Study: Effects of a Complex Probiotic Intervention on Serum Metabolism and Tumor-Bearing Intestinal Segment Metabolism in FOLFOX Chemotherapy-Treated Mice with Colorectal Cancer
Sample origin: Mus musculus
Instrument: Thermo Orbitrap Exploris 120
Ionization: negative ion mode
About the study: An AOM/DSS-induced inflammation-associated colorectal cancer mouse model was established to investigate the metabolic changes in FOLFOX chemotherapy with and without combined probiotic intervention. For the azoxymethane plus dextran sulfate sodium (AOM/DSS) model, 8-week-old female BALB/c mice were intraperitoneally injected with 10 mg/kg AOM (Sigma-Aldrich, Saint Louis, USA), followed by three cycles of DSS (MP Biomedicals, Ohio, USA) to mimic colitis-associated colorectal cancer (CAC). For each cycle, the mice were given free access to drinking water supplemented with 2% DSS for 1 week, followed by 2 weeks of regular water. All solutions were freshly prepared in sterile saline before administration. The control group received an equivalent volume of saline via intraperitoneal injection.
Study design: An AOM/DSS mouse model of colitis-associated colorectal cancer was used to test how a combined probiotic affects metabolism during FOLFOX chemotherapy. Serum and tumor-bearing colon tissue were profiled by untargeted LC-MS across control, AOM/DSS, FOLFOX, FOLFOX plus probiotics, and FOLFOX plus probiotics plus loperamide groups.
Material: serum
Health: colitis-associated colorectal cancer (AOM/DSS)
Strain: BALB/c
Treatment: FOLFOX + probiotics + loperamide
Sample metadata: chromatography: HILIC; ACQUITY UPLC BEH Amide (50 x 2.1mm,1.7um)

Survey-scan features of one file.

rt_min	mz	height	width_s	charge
0.58	86.508	1.0e6	4	-
0.58	579.497	9.6e5	4	-
0.58	86.396	8.4e5	4	-
0.58	956.620	7.6e5	3	-
0.58	86.620	5.1e5	4	-
0.58	547.434	3.8e5	9	-
0.58	589.445	3.5e5	3	-
0.58	106.041	3.2e5	5	-
0.58	423.346	2.2e5	3	-
0.59	83.170	2.1e6	4	-
0.59	93.621	1.8e6	3	-
0.59	575.466	1.7e6	5	1
0.59	80.391	1.5e6	3	-
0.59	718.479	1.4e6	4	1
0.59	744.495	1.3e6	3	1
0.59	900.556	1.2e6	7	1
0.59	83.281	9.5e5	4	-
0.59	535.398	9.4e5	6	1
0.59	93.733	8.1e5	4	-
0.59	86.732	6.4e5	5	-
0.59	758.510	6.2e5	3	-
0.59	83.729	4.5e5	4	-
0.59	362.163	3.9e5	5	-
0.59	421.331	3.0e5	5	-
0.61	708.494	2.0e6	5	1
0.61	694.479	1.3e6	5	-
0.61	241.082	1.1e6	4	-
0.61	265.107	8.6e5	5	-
0.61	766.570	6.9e5	5	-
0.61	336.147	6.5e5	6	-
0.61	145.086	5.3e5	4	-
0.62	734.509	2.0e6	5	1
0.62	91.066	1.6e6	5	-
0.62	519.403	1.4e6	8	-
0.62	262.144	8.9e5	6	-
0.62	240.159	2.8e5	5	-
0.63	201.112	1.2e6	9	-
0.63	799.557	1.1e6	5	-
0.63	145.050	1.0e6	7	-
0.63	551.465	6.3e5	8	-
0.63	194.048	4.2e5	5	-
0.64	151.039	1.5e6	5	-
0.64	904.587	1.0e6	5	1
0.64	163.025	9.3e5	3	-
0.64	327.107	6.1e5	6	-
0.64	796.545	4.0e5	7	-
0.64	88.175	3.9e5	4	-
0.64	491.372	3.9e5	7	-
0.64	239.128	3.1e5	9	-
0.65	672.494	2.0e6	3	1
0.65	79.390	1.9e6	3	-
0.65	712.526	1.9e6	4	1
0.65	79.614	1.8e6	3	-
0.65	228.159	1.7e6	8	-
0.65	770.565	1.7e6	4	1
0.65	161.998	1.7e6	4	-
0.65	82.056	1.5e6	3	-
0.65	80.951	1.5e6	3	-
0.65	686.509	1.5e6	3	-
0.65	736.488	1.5e6	4	1
0.65	142.060	1.4e6	3	-
0.65	684.494	1.4e6	4	1
0.65	77.612	1.3e6	4	-
0.65	163.039	1.3e6	8	-
0.65	329.174	1.3e6	3	-
0.65	784.618	1.3e6	3	-
0.65	906.607	1.3e6	4	1
0.65	327.231	1.3e6	6	-
0.65	389.268	1.3e6	3	-
0.65	674.510	1.2e6	3	-
0.65	266.139	1.2e6	4	-
0.65	876.555	1.2e6	4	-
0.65	80.727	1.2e6	5	-
0.65	82.280	1.2e6	3	-
0.65	77.836	1.2e6	3	-
0.65	670.479	1.0e6	3	-
0.65	84.723	1.0e6	4	-
0.65	710.509	9.9e5	5	-
0.65	521.419	9.9e5	8	1
0.65	85.171	9.4e5	5	-
0.65	73.029	9.0e5	21	-
0.65	84.947	8.9e5	4	-
0.65	82.616	8.5e5	3	-
0.65	83.618	8.4e5	5	-
0.65	252.159	7.7e5	3	-
0.65	88.064	7.7e5	5	-
0.65	82.168	7.6e5	3	-
0.65	166.050	7.5e5	5	-
0.65	916.559	7.4e5	6	1
0.65	81.062	7.3e5	2	-
0.65	902.569	7.3e5	6	-
0.65	760.487	7.3e5	5	-
0.65	80.503	7.3e5	4	-
0.65	772.577	7.0e5	6	-
0.65	557.286	7.0e5	4	-
0.65	317.211	6.9e5	3	-
0.65	80.838	6.4e5	4	-
0.65	77.724	5.6e5	3	-
0.65	248.128	5.1e5	3	-
0.65	238.107	4.6e5	3	-
0.65	267.123	4.0e5	8	-
0.65	86.024	3.8e5	4	-
0.65	783.517	3.6e5	8	-
0.65	136.040	3.4e5	4	-
0.66	147.044	1.9e6	3	-
0.66	690.504	1.8e6	3	-
0.66	894.566	1.5e6	3	1
0.66	75.008	1.5e6	7	-
0.66	303.232	1.5e6	5	-
0.66	277.216	1.5e6	4	-
0.66	688.489	1.4e6	3	1
0.66	307.093	1.4e6	3	-
0.66	860.561	1.4e6	3	1
0.66	329.232	1.4e6	6	-
0.66	892.552	1.4e6	3	-
0.66	920.580	1.3e6	3	-
0.66	510.290	1.2e6	11	-
0.66	299.221	1.0e6	4	-
0.66	508.274	9.4e5	21	-
0.66	309.278	9.4e5	5	-
0.66	367.211	9.3e5	6	-
0.66	349.201	9.2e5	5	-
0.66	297.206	9.1e5	3	-
0.66	287.007	8.6e5	4	-
0.66	269.247	8.3e5	7	-
0.66	365.195	8.1e5	4	-
0.66	337.237	7.9e5	4	-
0.66	107.050	7.2e5	5	-
0.66	327.216	6.9e5	7	-
0.66	269.175	6.9e5	7	-
0.66	213.149	6.7e5	4	-
0.66	161.045	6.6e5	17	-
0.66	364.178	6.6e5	7	-
0.66	593.476	6.6e5	5	-
0.66	241.071	6.1e5	8	-
0.66	879.575	6.0e5	3	-
0.66	517.388	6.0e5	5	-
0.66	251.164	5.8e5	4	-
0.66	855.500	5.8e5	8	-
0.66	496.271	5.7e5	5	-
0.66	520.407	5.3e5	7	-
0.66	785.473	5.1e5	6	-
0.66	199.133	5.1e5	5	-
0.66	822.607	5.1e5	5	-
0.66	859.531	5.1e5	15	-
0.66	173.008	5.0e5	13	-
0.66	591.461	4.8e5	12	-
0.66	347.185	4.7e5	4	-
0.66	140.986	4.5e5	22	-
0.66	493.387	4.4e5	7	-
0.66	447.167	4.3e5	3	-
0.66	90.950	4.0e5	6	-
0.66	881.516	3.8e5	9	-
0.66	267.159	3.7e5	9	-
0.66	391.211	3.5e5	10	-
0.66	964.627	3.0e5	8	-
0.67	245.117	2.1e6	5	-
0.67	331.190	2.0e6	5	-
0.67	496.245	1.7e6	15	1
0.67	157.086	1.6e6	5	-
0.67	119.976	1.6e6	15	-
0.67	531.271	1.5e6	8	1
0.67	377.232	1.4e6	5	1
0.67	226.144	1.3e6	5	-
0.67	103.003	1.3e6	7	-
0.67	249.148	1.1e6	7	-
0.67	147.011	1.1e6	8	-
0.67	101.060	1.0e6	5	-
0.67	214.144	9.6e5	5	-
0.67	513.269	9.5e5	5	-
0.67	349.149	8.4e5	4	-
0.67	520.245	7.5e5	16	-
0.67	153.019	7.4e5	5	-
0.67	944.591	6.6e5	5	-
0.67	119.016	6.6e5	8	-
0.67	125.060	6.5e5	3	-
0.67	175.024	6.3e5	6	-
0.67	381.263	5.9e5	4	-
0.67	427.195	5.8e5	7	-
0.67	379.248	4.7e5	6	-
0.67	461.237	4.5e5	3	-
0.67	325.183	3.9e5	31	-
0.67	311.167	3.8e5	13	-
0.67	297.242	3.7e5	6	-
0.67	476.276	3.4e5	7	-
0.68	934.596	1.9e6	5	1
0.68	509.237	1.7e6	5	1
0.68	461.310	1.6e6	5	-
0.68	355.087	1.4e6	5	-
0.68	116.928	1.4e6	32	-
0.68	250.111	1.3e6	4	-
0.68	555.271	1.2e6	6	1
0.68	984.624	1.2e6	3	1
0.68	511.253	1.1e6	5	-
0.68	512.267	1.0e6	7	-
0.68	942.578	8.5e5	6	-
0.68	119.034	7.7e5	7	-
0.68	337.149	7.2e5	5	-
0.68	962.631	6.7e5	5	-
0.68	487.342	6.5e5	4	-
